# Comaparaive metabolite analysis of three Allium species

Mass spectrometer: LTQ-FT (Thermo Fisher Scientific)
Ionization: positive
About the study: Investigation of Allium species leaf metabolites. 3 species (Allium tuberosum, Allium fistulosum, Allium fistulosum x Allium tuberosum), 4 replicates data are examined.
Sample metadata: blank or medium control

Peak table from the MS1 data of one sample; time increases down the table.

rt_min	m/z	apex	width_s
35.83	195.087	1.5e4	23
35.86	811.435	2.3e4	60
35.89	142.097	2.3e4	8
35.89	269.809	2.2e4	21
35.89	519.138	1.6e4	19
35.89	810.845	1.3e4	36
35.89	610.258	1.2e4	58
35.92	810.448	2.8e4	92
35.92	613.165	2.0e4	9
35.95	378.025	2.3e4	108
35.98	142.097	2.3e4	15
35.98	612.166	1.4e4	55
36.02	470.357	2.4e4	34
36.02	416.017	9.3e3	11
36.05	480.157	5.1e4	137
36.05	236.184	5.0e4	9
36.05	556.172	2.1e4	36
36.05	539.145	1.9e4	34
36.05	391.113	1.2e4	34
36.05	317.095	1.1e4	42
36.08	463.136	1.5e4	31
36.11	376.042	4.6e4	53
36.11	359.743	1.7e4	23
36.14	812.420	2.5e4	33
36.14	406.138	1.8e4	43
36.17	269.810	2.0e4	22
36.17	481.156	1.6e4	42
36.17	818.913	1.2e4	11
36.20	756.108	1.6e4	24
36.23	628.194	4.3e4	75
36.23	541.281	3.4e4	26
36.23	1132.737	1.7e4	36
36.26	376.032	2.6e4	82
36.26	419.190	2.2e4	18
36.26	811.344	8.8e3	13
36.32	414.010	1.5e4	36
36.35	409.031	2.2e4	27
36.35	555.175	2.2e4	44
36.35	642.209	1.6e4	25
36.35	776.232	1.2e4	16
36.35	463.116	7.3e3	9
36.38	297.082	2.8e4	64
36.38	702.213	1.6e4	38
36.38	389.106	1.3e4	40
36.38	198.185	1.2e4	10
36.41	611.168	3.4e4	58
36.41	541.281	3.0e4	12
36.41	380.036	1.8e4	15
36.41	280.248	1.6e4	12
36.41	241.070	9.9e3	14
36.44	308.000	2.5e4	42
36.44	538.148	1.5e4	12
36.44	811.453	1.2e4	35
36.44	224.013	9.5e3	10
36.50	376.032	1.8e4	10
36.50	227.983	1.8e4	57
36.52	389.117	2.3e4	21
36.52	389.101	1.4e4	36
36.52	1118.755	1.0e4	28
36.55	541.281	2.4e4	7
36.55	309.997	2.1e4	47
36.64	376.028	3.7e4	56
36.64	609.310	3.1e4	7
36.66	394.037	4.9e4	18
36.69	657.663	4.8e4	10
36.72	294.112	5.1e4	13
36.72	142.097	2.7e4	32
36.72	378.029	2.2e4	34
36.75	389.117	2.1e4	7
36.83	381.035	3.4e4	294
36.85	349.131	3.3e4	14
36.88	376.042	4.5e4	63
36.88	294.264	2.7e4	14
36.88	142.097	2.6e4	34
36.91	264.090	2.0e4	21
36.93	489.036	2.5e4	12
36.96	359.749	2.0e4	11
36.96	379.043	7.9e3	11
36.99	409.031	2.7e4	70
36.99	227.983	2.1e4	51
36.99	818.412	2.0e4	31
36.99	389.106	1.8e4	26
36.99	608.071	1.3e4	13
37.01	563.055	1.4e4	13
37.04	810.933	4.6e4	111
37.04	267.237	2.6e4	10
37.04	415.017	2.4e4	26
37.04	483.050	1.6e4	11
37.04	236.164	1.2e4	23
37.09	269.809	1.6e4	12
37.09	389.101	1.4e4	36
37.09	317.081	1.0e4	16
37.09	249.209	8.8e3	15
37.12	539.619	2.1e4	22
37.12	380.036	1.7e4	26
37.15	625.275	1.1e4	12
37.17	389.117	2.1e4	8
37.17	578.812	2.0e4	40
37.17	810.845	1.5e4	21
37.17	559.254	1.5e4	12
